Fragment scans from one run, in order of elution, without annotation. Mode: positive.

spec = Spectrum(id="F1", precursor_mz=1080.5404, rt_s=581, productMz=[146.9783, 226.9454, 294.9432, 362.9203, 533.4399, 625.5168, 626.5427, 749.4990, 750.5170, 751.5328, 782.5573, 783.5786, 808.4105, 808.4958, 808.5873, 809.4395, 809.5852, 810.4572, 810.5983, 811.5931, 876.5590, 877.5626], RelativeIntensity=[219, 78, 70, 33, 37, 195, 67, 134, 132, 42, 40, 46, 70, 267, 999, 40, 470, 34, 224, 34, 103, 53])

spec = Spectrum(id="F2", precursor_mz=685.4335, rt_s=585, productMz=[685.4340], RelativeIntensity=[999])

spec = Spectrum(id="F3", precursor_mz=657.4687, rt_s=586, productMz=[218.9271, 299.1968, 302.2093, 589.3013, 589.3775, 589.4833, 590.3890, 590.4791, 591.4818], RelativeIntensity=[36, 60, 41, 78, 101, 999, 90, 442, 96])

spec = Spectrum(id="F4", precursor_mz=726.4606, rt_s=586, productMz=[685.4333, 686.4366, 687.4415], RelativeIntensity=[999, 443, 101])

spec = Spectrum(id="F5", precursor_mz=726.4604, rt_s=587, productMz=[685.4329, 686.4359, 687.4412], RelativeIntensity=[999, 443, 112])

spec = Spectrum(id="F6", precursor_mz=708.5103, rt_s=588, productMz=[383.1339, 439.1957, 440.1216, 440.1816, 440.2140, 495.2605, 496.2691, 497.2676, 551.3230, 552.3330, 553.3423, 607.2479, 607.3878, 608.3488, 608.4026, 609.4045, 639.4918, 663.3737, 663.4451, 664.4519, 665.2812, 665.4603], RelativeIntensity=[39, 179, 35, 81, 47, 999, 311, 56, 975, 525, 78, 38, 864, 125, 314, 132, 53, 81, 439, 234, 37, 101])

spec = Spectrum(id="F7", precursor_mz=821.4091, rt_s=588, productMz=[154.1349, 157.0748, 157.1231, 158.1233, 158.1891, 158.8974, 158.9591, 162.1091, 184.0692, 226.9492, 589.4902, 615.4832, 616.5004, 625.5367, 685.2106, 685.4343, 686.4412, 687.3912, 687.4380, 687.4869, 703.3843, 726.4879], RelativeIntensity=[49, 21, 22, 31, 26, 24, 342, 28, 41, 235, 22, 118, 102, 21, 26, 999, 323, 47, 124, 53, 29, 24])

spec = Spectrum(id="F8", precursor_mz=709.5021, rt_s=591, productMz=[325.2107, 439.1891, 495.2650, 496.1784, 496.2696, 551.3235, 552.2986, 552.3286, 607.2438, 607.3873, 608.3851, 641.3217, 641.5066, 642.5116, 643.4404, 643.5142, 663.3927, 663.4520, 664.4058, 664.4513], RelativeIntensity=[33, 46, 199, 24, 73, 216, 33, 37, 22, 176, 61, 38, 999, 476, 27, 120, 35, 127, 22, 33])

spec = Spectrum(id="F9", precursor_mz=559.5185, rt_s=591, productMz=[518.0378, 559.5159], RelativeIntensity=[30, 999])

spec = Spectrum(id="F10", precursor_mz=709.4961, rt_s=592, productMz=[325.2046, 327.1990, 327.2258, 440.2125, 495.2642, 496.2665, 551.2578, 551.3215, 552.3413, 607.3729, 608.3976, 641.3395, 641.5057, 642.5095, 643.5167, 644.5077, 663.3432, 663.4517, 664.4482], RelativeIntensity=[52, 35, 21, 23, 195, 53, 30, 224, 62, 110, 72, 28, 999, 492, 151, 21, 23, 97, 44])

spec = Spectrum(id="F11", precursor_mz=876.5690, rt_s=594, productMz=[146.9786, 147.9848, 213.1333, 216.9153, 217.0974, 218.9117, 465.2180, 603.4550, 603.5245, 604.5185, 625.3702, 625.5156, 626.5169, 627.5240, 641.5076, 642.5269, 749.5071, 750.5120, 751.5018, 808.5781, 809.5765, 810.6002], RelativeIntensity=[999, 38, 68, 141, 63, 45, 40, 53, 247, 57, 69, 566, 226, 56, 65, 39, 708, 266, 86, 898, 480, 119])

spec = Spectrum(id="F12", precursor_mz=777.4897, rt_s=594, productMz=[99.1117, 114.0915, 118.0796, 146.9722, 165.1599, 239.2340, 551.3298, 577.5286, 597.4980, 599.5019, 641.3577, 641.4175, 641.5125, 642.5056, 643.5179, 723.4944, 774.5330, 775.5342], RelativeIntensity=[58, 40, 40, 174, 47, 61, 61, 65, 68, 79, 49, 107, 999, 383, 140, 46, 63, 58])

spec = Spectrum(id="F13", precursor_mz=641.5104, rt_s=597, productMz=[134.9978, 303.2189, 337.2689, 338.2749, 339.2888, 359.2372, 639.4220, 639.4856, 641.5016], RelativeIntensity=[41, 39, 121, 57, 84, 56, 51, 59, 999])

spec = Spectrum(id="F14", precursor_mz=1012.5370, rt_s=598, productMz=[146.9792, 158.9619, 226.9456, 625.5165, 626.4836, 626.5214, 627.5359, 685.3488, 685.4299, 686.4401, 749.5073, 750.4885, 750.5299, 808.3688, 808.4387, 808.5815, 809.3177, 809.3691, 809.5891, 810.5913, 811.5723, 876.5564], RelativeIntensity=[147, 79, 206, 83, 70, 78, 50, 64, 194, 140, 340, 47, 99, 68, 51, 999, 59, 63, 460, 245, 77, 56])

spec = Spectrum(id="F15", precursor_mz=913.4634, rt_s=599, productMz=[146.9665, 158.9624, 163.0094, 226.9476, 227.9543, 249.1162, 641.3568, 641.4739, 641.5148, 723.4628, 749.4927, 782.5881, 808.5255, 808.5592], RelativeIntensity=[80, 306, 46, 999, 51, 59, 41, 61, 107, 35, 72, 44, 48, 69])

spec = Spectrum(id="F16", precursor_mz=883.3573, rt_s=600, productMz=[158.9576, 165.1557, 224.0810, 226.9491, 270.9522, 472.9134, 599.6259, 629.5400, 812.5059, 814.5079, 865.2591, 865.3726, 866.2715, 866.3490, 867.2610, 867.3589, 868.3587, 883.3690], RelativeIntensity=[74, 38, 44, 327, 60, 42, 36, 41, 38, 37, 39, 118, 43, 74, 47, 55, 60, 999])

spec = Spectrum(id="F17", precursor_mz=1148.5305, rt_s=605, productMz=[146.9780, 200.9447, 226.9425, 294.9370, 559.4351, 625.5106, 626.5378, 749.4659, 749.5116, 750.5323, 808.3612, 808.4016, 808.4810, 808.5863, 809.4546, 809.5900, 810.4366, 810.5855, 876.5748, 877.5782, 878.5595], RelativeIntensity=[210, 57, 164, 65, 52, 186, 50, 77, 133, 69, 51, 48, 152, 999, 59, 472, 54, 89, 261, 53, 54])

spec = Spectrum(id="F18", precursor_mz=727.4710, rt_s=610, productMz=[158.9605, 167.0515, 212.1500, 372.2504, 481.7154, 590.5474, 591.4963, 592.4981, 593.4756, 685.3231, 685.4348, 686.2258, 686.3066, 686.4384, 687.3193, 687.4430, 703.4523], RelativeIntensity=[59, 22, 21, 22, 22, 37, 999, 358, 76, 84, 613, 26, 24, 438, 23, 91, 41])

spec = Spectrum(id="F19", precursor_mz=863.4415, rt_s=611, productMz=[146.9776, 158.9616, 170.0716, 197.0754, 198.1222, 226.9473, 227.9605, 228.9656, 294.9335, 591.4510, 591.4829, 591.5281, 614.4822, 625.5116, 749.4834, 791.5401, 860.3501], RelativeIntensity=[105, 193, 40, 49, 40, 999, 61, 44, 60, 46, 51, 52, 46, 40, 67, 80, 60])

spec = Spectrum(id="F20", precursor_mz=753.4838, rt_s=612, productMz=[164.0104, 184.0624, 617.5088, 618.3940, 618.4318, 618.5195, 619.5123, 620.4764, 751.6075], RelativeIntensity=[38, 57, 999, 100, 61, 413, 132, 40, 61])

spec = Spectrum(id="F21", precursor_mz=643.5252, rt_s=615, productMz=[643.5287], RelativeIntensity=[999])

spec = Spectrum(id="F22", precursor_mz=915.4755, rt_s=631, productMz=[146.9742, 158.9613, 226.8739, 226.9491, 227.9365, 293.1755, 294.9351, 599.4943, 599.5325, 643.5150, 723.4805, 723.5340, 782.4757, 782.5539, 912.5191], RelativeIntensity=[82, 589, 41, 999, 64, 38, 85, 76, 55, 78, 117, 69, 40, 110, 43])

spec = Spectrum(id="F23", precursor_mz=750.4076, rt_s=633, productMz=[163.1407, 605.5615, 617.3978, 617.5103, 618.5116, 693.3275, 709.1710, 709.2224, 709.3804, 709.4958, 710.2049, 710.2708, 710.3806, 711.1616, 711.2525, 711.3790, 712.2104, 712.2924, 712.3705, 713.4158, 750.4059], RelativeIntensity=[23, 28, 31, 449, 76, 31, 26, 30, 999, 26, 39, 40, 454, 23, 28, 498, 27, 74, 150, 40, 61])

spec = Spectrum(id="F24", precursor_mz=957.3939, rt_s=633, productMz=[134.9814, 146.9836, 158.9612, 176.0996, 191.0788, 199.9911, 218.9220, 226.9462, 254.0581, 294.9324, 329.0605, 362.9302, 573.4086, 749.5064, 808.5901, 810.5607, 832.5541, 939.2852, 939.3662, 940.3586, 941.3478, 957.3862], RelativeIntensity=[33, 61, 341, 40, 34, 34, 40, 582, 34, 131, 43, 68, 33, 34, 77, 35, 42, 52, 95, 72, 44, 999])

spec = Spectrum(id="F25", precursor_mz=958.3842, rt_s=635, productMz=[146.9715, 148.9666, 158.9610, 184.0687, 193.0975, 226.8979, 226.9505, 294.8860, 294.9437, 461.1737, 625.5185, 626.5195, 809.6023, 832.5922, 939.2706, 939.3668, 940.3627, 941.3357, 942.3503, 943.2783, 956.6653, 958.3887], RelativeIntensity=[42, 29, 222, 41, 28, 45, 676, 28, 50, 33, 60, 35, 35, 59, 37, 94, 55, 62, 33, 33, 32, 999])

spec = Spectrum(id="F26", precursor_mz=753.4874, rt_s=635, productMz=[129.0558, 158.9616, 206.9129, 274.1750, 589.5513, 616.5626, 616.6163, 617.3274, 617.3733, 617.5042, 618.4184, 618.5142, 619.5209, 653.3042, 709.3840, 709.5264, 710.3835, 710.5155, 711.3871, 712.3858, 713.3950, 751.3557], RelativeIntensity=[40, 96, 35, 40, 35, 33, 32, 40, 48, 999, 64, 391, 88, 46, 690, 34, 452, 36, 635, 324, 60, 52])

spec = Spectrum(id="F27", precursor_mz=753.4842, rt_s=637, productMz=[120.9493, 158.9628, 164.0041, 184.0694, 551.4156, 616.5664, 617.3354, 617.3849, 617.5101, 618.3859, 618.5103, 619.5259, 709.2911, 709.3810, 710.2709, 710.3029, 710.3677, 710.5288, 711.3785, 712.2128, 712.3151, 712.3790], RelativeIntensity=[38, 41, 162, 37, 36, 94, 47, 61, 999, 99, 430, 143, 64, 466, 44, 56, 267, 42, 435, 45, 73, 171])

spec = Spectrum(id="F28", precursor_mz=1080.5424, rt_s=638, productMz=[146.9780, 147.9144, 158.9586, 216.9202, 226.9530, 362.9392, 430.8962, 443.2675, 604.5392, 625.4374, 625.5231, 626.5217, 749.4880, 750.4989, 808.3763, 808.4401, 808.5844, 809.4872, 809.5814, 810.5925, 876.5800], RelativeIntensity=[121, 52, 80, 141, 461, 51, 53, 52, 58, 65, 185, 132, 232, 99, 61, 152, 999, 137, 437, 159, 88])

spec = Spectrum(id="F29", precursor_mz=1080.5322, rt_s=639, productMz=[146.9804, 216.9212, 217.9380, 226.9558, 294.9403, 352.9054, 625.4819, 625.5326, 626.5127, 749.4494, 749.5032, 750.5082, 750.5416, 808.4349, 808.5830, 809.5710, 810.5958, 833.5605, 876.5586, 1077.2122, 1077.2745], RelativeIntensity=[118, 164, 49, 188, 60, 80, 112, 164, 79, 90, 270, 81, 105, 76, 999, 564, 150, 62, 85, 68, 51])

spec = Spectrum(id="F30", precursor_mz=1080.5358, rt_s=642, productMz=[146.9799, 158.9625, 164.9196, 216.9227, 226.9506, 294.9240, 625.4938, 625.5235, 626.4741, 749.4554, 749.5161, 750.5096, 808.5863, 809.5248, 809.5843, 810.5787, 810.6078, 876.5652, 878.5352, 943.5707, 1077.2623, 1078.2723], RelativeIntensity=[86, 79, 49, 53, 237, 84, 76, 90, 45, 116, 138, 76, 999, 123, 459, 77, 87, 61, 48, 44, 110, 199])

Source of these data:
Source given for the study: animalia
Instrument: maXis
Preparation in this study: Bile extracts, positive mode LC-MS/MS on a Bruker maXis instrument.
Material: bile
Method: positive mode LC-MS/MS, maXis
Data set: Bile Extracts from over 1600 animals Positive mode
